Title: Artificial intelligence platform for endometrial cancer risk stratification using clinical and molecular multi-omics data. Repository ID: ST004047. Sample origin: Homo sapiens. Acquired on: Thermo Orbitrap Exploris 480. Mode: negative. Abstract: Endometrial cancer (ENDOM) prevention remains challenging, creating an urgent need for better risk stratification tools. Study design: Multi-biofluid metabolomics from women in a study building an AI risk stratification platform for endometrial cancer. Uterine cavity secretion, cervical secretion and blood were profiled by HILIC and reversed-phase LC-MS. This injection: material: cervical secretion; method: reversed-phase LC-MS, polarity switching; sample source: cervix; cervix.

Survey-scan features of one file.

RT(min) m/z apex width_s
0.08 115.921 5.0e5 11
0.18 78.959 8.5e5 3
0.19 101.061 4.5e5 6
0.22 78.959 8.3e5 3
0.22 74.025 6.0e5 5
0.28 115.921 5.2e5 12
0.30 101.061 4.3e5 3
0.34 78.959 8.2e5 11
0.36 101.061 3.9e5 5
0.44 112.986 4.8e5 26
0.48 115.921 4.3e5 5
0.52 78.959 8.5e5 11
0.53 96.970 1.4e6 16
0.56 121.029 3.4e5 9
0.57 318.995 9.2e5 3
0.57 176.981 5.8e5 3
0.57 101.061 4.6e5 17
0.57 178.978 3.4e5 3
0.57 254.948 3.1e5 3
0.58 359.015 1.2e6 3
0.58 400.998 1.2e6 3
0.58 194.982 6.2e5 3
0.58 301.027 6.2e5 3
0.58 343.037 5.9e5 3
0.58 203.029 5.4e5 7
0.58 441.018 4.0e5 3
0.58 187.010 3.6e5 5
0.58 325.017 3.4e5 4
0.58 523.021 3.2e5 5
0.58 303.023 3.1e5 3
0.58 161.011 3.1e5 3
0.58 204.026 2.2e5 5
0.60 483.003 8.4e5 3
0.60 407.020 5.1e5 5
0.60 586.984 4.5e5 3
0.60 435.966 4.2e5 3
0.60 489.023 3.9e5 5
0.60 504.982 3.2e5 3
0.60 605.024 2.7e5 2
0.60 433.018 2.6e5 4
0.60 507.043 2.4e5 3
0.60 353.963 2.1e5 3
0.61 141.009 1.2e6 5
0.62 347.011 9.0e5 5
0.62 619.019 8.6e5 4
0.62 716.999 3.1e5 4
0.62 867.016 2.9e5 4
0.62 417.036 2.4e5 4
0.63 611.040 2.5e6 5
0.63 791.023 2.1e6 4
0.63 693.042 1.8e6 5
0.63 775.045 1.4e6 4
0.63 857.049 1.0e6 4
0.63 511.017 9.8e5 5
0.63 724.994 9.6e5 4
0.63 291.007 7.4e5 7
0.63 971.002 6.1e5 3
0.63 939.051 6.1e5 3
0.63 1037.032 6.0e5 3
0.63 429.014 5.3e5 5
0.63 839.029 5.3e5 3
0.63 287.110 4.0e5 3
0.63 300.009 3.9e5 4
0.63 1034.967 2.9e5 3
0.63 369.113 2.3e5 2
0.64 529.037 2.8e6 5
0.64 202.026 2.8e6 7
0.64 1141.027 2.6e6 3
0.64 873.026 1.7e6 3
0.64 473.110 1.6e6 5
0.64 478.985 1.5e6 4
0.64 642.991 1.5e6 4
0.64 955.029 1.2e6 3
0.64 1074.997 1.1e6 3
0.64 806.996 1.1e6 4
0.64 560.988 9.9e5 4
0.64 213.085 9.1e5 5
0.64 801.121 8.7e5 3
0.64 675.023 8.6e5 4
0.64 88.561 8.5e5 3
0.64 701.021 8.4e5 4
0.64 1156.999 8.3e5 3
0.64 889.000 8.0e5 3
0.64 921.033 5.3e5 3
0.64 883.124 5.1e5 3
0.64 97.673 4.8e5 3
0.64 928.031 4.6e5 3
0.64 1084.051 4.6e5 2
0.64 238.994 4.3e5 5
0.64 1166.055 4.2e5 3
0.64 533.119 3.7e5 4
0.64 865.027 3.4e5 3
0.64 653.089 3.1e5 3
0.64 834.002 3.0e5 4
0.64 1047.131 2.8e5 3
0.65 70.338 2.7e6 4
0.65 910.991 2.5e6 3
0.65 582.980 2.5e6 3
0.65 79.449 2.2e6 4
0.65 992.994 2.1e6 3
0.65 156.991 1.9e6 5
0.65 145.098 1.6e6 6
0.65 500.977 1.6e6 4
0.65 373.010 1.4e6 5
0.65 637.116 1.2e6 3
0.65 537.016 1.2e6 5
0.65 455.013 1.2e6 5
0.65 127.001 1.1e6 7
0.65 719.119 1.1e6 3
0.65 555.113 1.1e6 4
0.65 391.107 1.1e6 5
0.65 72.113 8.9e5 3
0.65 81.224 8.6e5 3
0.65 1002.048 8.4e5 3
0.65 418.974 7.9e5 4
0.65 1051.036 7.8e5 3
0.65 969.036 7.8e5 3
0.65 757.025 7.0e5 4
0.65 1003.037 6.5e5 3
0.65 459.094 5.3e5 4
0.65 377.092 5.0e5 4
0.65 920.045 5.0e5 3
0.65 90.336 4.8e5 3
0.65 977.523 4.1e5 3
0.65 70.449 4.1e5 3
0.65 79.561 4.0e5 3
0.65 817.096 4.0e5 3
0.65 209.004 3.1e5 5
0.65 552.991 3.1e5 3
0.65 502.976 2.3e5 3
0.66 788.970 2.7e6 3
0.66 774.995 1.8e6 4
0.66 856.998 1.0e6 3
0.66 96.960 9.2e5 4
0.67 520.914 2.2e6 3
0.67 380.952 1.5e6 3
0.67 658.878 1.4e6 3
0.67 422.990 8.5e5 3
0.67 178.978 4.4e5 3
0.67 471.995 4.3e5 3
0.67 236.065 2.8e5 5
0.68 560.902 2.8e6 3
0.68 436.914 2.5e6 3
0.68 318.887 2.2e6 2
0.68 438.911 2.0e6 3
0.68 332.864 1.6e6 2
0.68 200.972 1.6e6 3
0.68 374.848 1.5e6 3
0.68 174.931 1.3e6 2
0.68 330.867 1.2e6 3
0.68 296.952 1.2e6 3
0.68 117.976 1.0e6 3
0.68 372.851 9.8e5 3
0.68 192.958 8.0e5 4
0.68 236.884 8.0e5 3
0.68 176.981 6.6e5 3
0.68 203.057 6.4e5 3
0.68 512.813 4.7e5 3
0.68 389.992 4.5e5 3
0.68 424.986 4.1e5 3
0.70 290.848 2.4e6 3
0.70 427.975 2.1e6 3
0.70 403.931 1.9e6 3
0.70 294.842 1.8e6 3
0.70 534.023 1.7e6 2
0.70 345.972 1.5e6 3
0.70 405.927 1.5e6 3
0.70 161.994 1.3e6 3
0.70 239.077 1.2e6 3
0.70 131.983 9.0e5 3
0.71 74.025 2.5e6 3
0.71 112.052 2.2e6 2
0.71 176.010 2.0e6 3
0.71 205.017 1.5e6 3
0.71 140.012 1.2e6 10
0.71 127.051 1.2e6 5
0.71 125.007 9.6e5 3
0.71 168.043 9.4e5 6
0.71 113.024 8.5e5 3
0.71 214.048 8.1e5 4
0.71 197.940 5.3e5 4
0.71 125.005 4.1e5 3
0.72 359.836 2.5e6 5
0.72 466.123 2.5e6 3
0.72 217.048 2.3e6 3
0.72 297.883 2.1e6 5
0.72 227.983 1.5e6 5
0.72 187.038 1.5e6 3
0.72 242.080 1.4e6 5
0.72 174.088 1.3e6 3
0.72 446.877 1.2e6 3
0.72 386.921 1.1e6 3
0.72 444.880 1.1e6 3
0.72 139.984 1.0e6 2
0.72 293.042 1.0e6 4
0.72 286.060 1.0e6 4
0.72 239.925 1.0e6 7
0.72 315.024 9.9e5 3
0.72 208.985 9.0e5 4
0.72 164.039 8.9e5 3
0.72 448.113 8.8e5 4
0.72 161.046 8.5e5 5
0.72 219.045 8.5e5 2
0.72 388.918 8.3e5 3
0.72 341.904 7.7e5 3
0.72 131.046 6.9e5 5
0.72 328.963 6.5e5 3
0.72 372.983 5.5e5 3
0.72 506.832 4.8e5 3
0.72 502.838 4.6e5 3
0.72 622.749 4.3e5 3
0.72 236.077 3.8e5 5
0.72 260.979 3.7e5 3
0.72 344.017 3.4e5 5
0.73 204.004 2.8e6 7
0.73 102.056 2.7e6 7
0.73 221.067 2.5e6 5
0.73 299.880 2.3e6 4
0.73 415.797 2.0e6 5
0.73 131.083 1.8e6 3
0.73 275.054 1.8e6 5
0.73 373.813 1.6e6 7
0.73 283.945 1.5e6 5
0.73 417.794 1.5e6 5
0.73 473.756 1.3e6 4
0.73 114.056 1.3e6 3
0.73 247.040 1.2e6 3
0.73 413.800 1.2e6 5
0.73 531.715 1.2e6 5
0.73 371.816 1.2e6 5
0.73 192.988 1.1e6 6
0.73 533.712 1.0e6 5
0.73 591.670 9.8e5 4
0.73 285.942 9.8e5 4
0.73 475.753 9.7e5 6
0.73 241.922 9.3e5 5
0.73 549.686 8.9e5 5
0.73 431.771 8.9e5 5
0.73 589.673 8.8e5 5
0.73 375.810 8.7e5 5
0.73 607.644 8.5e5 5
0.73 647.632 8.1e5 4
0.73 547.688 7.9e5 6
0.73 343.901 7.9e5 4
0.73 277.051 7.6e5 3
0.73 665.603 7.4e5 6
0.73 433.768 7.1e5 5
0.73 341.109 7.1e5 5
0.73 605.647 6.9e5 6
0.73 301.877 6.7e5 7
0.73 211.971 6.3e5 5
0.73 264.041 6.1e5 7
0.73 529.717 5.9e5 3
0.73 535.709 5.8e5 5
0.73 241.960 5.8e5 5
0.73 361.833 5.7e5 4
0.73 471.758 5.3e5 5
0.73 419.791 5.3e5 3
0.73 399.862 5.2e5 4
0.73 429.774 5.2e5 4
0.73 899.434 5.1e5 5
0.73 493.724 4.8e5 5
0.73 477.750 4.7e5 5
0.73 401.859 4.7e5 5
0.73 587.676 4.2e5 4
0.73 315.854 4.2e5 5
0.73 545.691 3.8e5 3
0.73 313.857 3.7e5 5
0.73 897.435 3.6e5 5
0.73 915.408 3.3e5 5
0.73 653.623 2.4e5 3
0.73 337.867 2.2e5 4
0.73 611.638 2.1e5 3
0.74 177.845 2.8e6 3
0.74 179.842 2.6e6 3
0.74 152.884 2.5e6 7
0.74 404.104 2.5e6 3
0.74 502.632 2.0e6 6
0.74 504.629 1.7e6 6
0.74 160.061 1.6e6 4
0.74 562.588 1.5e6 5
0.74 435.044 1.4e6 4
0.74 628.176 1.4e6 3
0.74 80.917 1.3e6 7
0.74 78.919 1.1e6 7
0.74 181.839 9.9e5 3
0.74 580.559 9.6e5 6
0.74 206.001 9.3e5 5
0.74 437.041 8.4e5 3
0.74 440.680 7.9e5 6
0.74 663.606 7.7e5 3
0.74 130.062 7.7e5 4
0.74 649.629 7.0e5 5
0.74 590.542 6.9e5 5
0.74 610.166 5.9e5 4
0.74 185.022 5.8e5 5
0.74 551.683 4.9e5 5
0.74 601.092 4.7e5 3
0.74 487.733 4.4e5 4
0.74 445.053 4.3e5 5
0.74 398.695 4.1e5 5
0.74 182.057 3.8e5 3
0.74 299.919 3.7e5 8
0.74 189.088 3.6e5 5
0.74 240.002 3.5e5 3
0.74 296.008 3.5e5 5
0.74 623.618 3.4e5 4
0.74 503.161 3.4e5 5
0.74 416.666 3.2e5 5
0.75 444.674 2.6e6 6
0.75 383.119 2.5e6 4
0.75 425.081 2.3e6 7
0.75 212.839 2.1e6 7
0.75 576.565 2.0e6 6
0.75 110.899 1.8e6 7
0.75 578.562 1.7e6 6
0.75 520.603 1.6e6 6
0.75 119.947 1.6e6 6
0.75 560.591 1.6e6 6
0.75 462.645 1.5e6 6
0.75 324.762 1.4e6 6
0.75 386.715 1.3e6 6
0.75 384.718 1.3e6 6
0.75 558.593 1.1e6 6
0.75 330.753 1.1e6 7
0.75 163.840 1.0e6 6
0.75 154.881 1.0e6 11
0.75 242.034 1.0e6 8
0.75 534.580 9.0e5 6
0.75 566.157 9.0e5 3
0.75 489.730 8.4e5 6
0.75 208.065 8.3e5 3
0.75 506.627 8.3e5 6
0.75 456.653 7.1e5 5
0.75 418.112 7.0e5 4
0.75 655.055 7.0e5 4
0.75 340.736 6.8e5 6
0.75 241.012 6.6e5 9
0.75 347.075 6.4e5 4
0.75 532.583 6.2e5 9
0.75 274.792 6.2e5 7
0.75 514.612 6.1e5 5
0.75 657.053 5.8e5 5
0.75 613.070 5.7e5 3
0.75 121.944 5.6e5 8
0.75 217.930 5.2e5 6
0.75 366.057 4.6e5 5
0.75 572.571 4.5e5 4
0.75 189.858 4.0e5 4
0.75 224.819 4.0e5 5
0.75 659.050 3.9e5 3
0.75 565.659 3.8e5 5
0.75 566.582 3.7e5 4
0.75 814.390 3.6e5 5
0.75 615.068 3.5e5 3
0.75 715.009 3.4e5 3
0.75 124.991 3.2e5 5
0.75 652.494 3.2e5 5
0.75 692.481 3.0e5 5
0.75 508.623 2.9e5 5
0.75 917.404 2.8e5 5
0.75 228.813 2.7e5 5
0.75 247.093 2.6e5 7
0.75 157.037 2.6e5 5
0.75 174.828 2.2e5 5
0.76 759.149 2.7e6 4
0.76 282.778 2.5e6 7
0.76 460.648 2.1e6 6
0.76 518.606 2.0e6 6
0.76 442.677 2.0e6 7
0.76 516.609 1.6e6 6
0.76 500.635 1.6e6 6
0.76 140.986 1.3e6 5
0.76 149.045 1.2e6 5
0.76 201.035 1.1e6 3
0.76 288.769 1.1e6 7
0.76 592.539 1.0e6 6
0.76 482.102 1.0e6 5
0.76 258.038 9.9e5 7
0.76 344.731 9.8e5 7
0.76 290.088 9.5e5 5
0.76 594.536 8.9e5 8
0.76 402.689 8.9e5 6
0.76 400.692 8.8e5 8
0.76 564.585 8.5e5 6
0.76 191.056 8.3e5 5
0.76 212.023 8.1e5 6
0.76 77.911 6.8e5 3
0.76 810.396 6.4e5 5
0.76 388.712 6.3e5 7
0.76 382.721 6.0e5 12
0.76 187.861 5.9e5 4
0.76 812.393 5.9e5 5
0.76 478.619 5.9e5 8
0.76 448.668 5.6e5 11
0.76 197.970 5.5e5 9
0.76 302.746 5.5e5 5
0.76 582.556 5.3e5 5
0.76 828.367 5.3e5 5
0.76 72.993 5.3e5 7
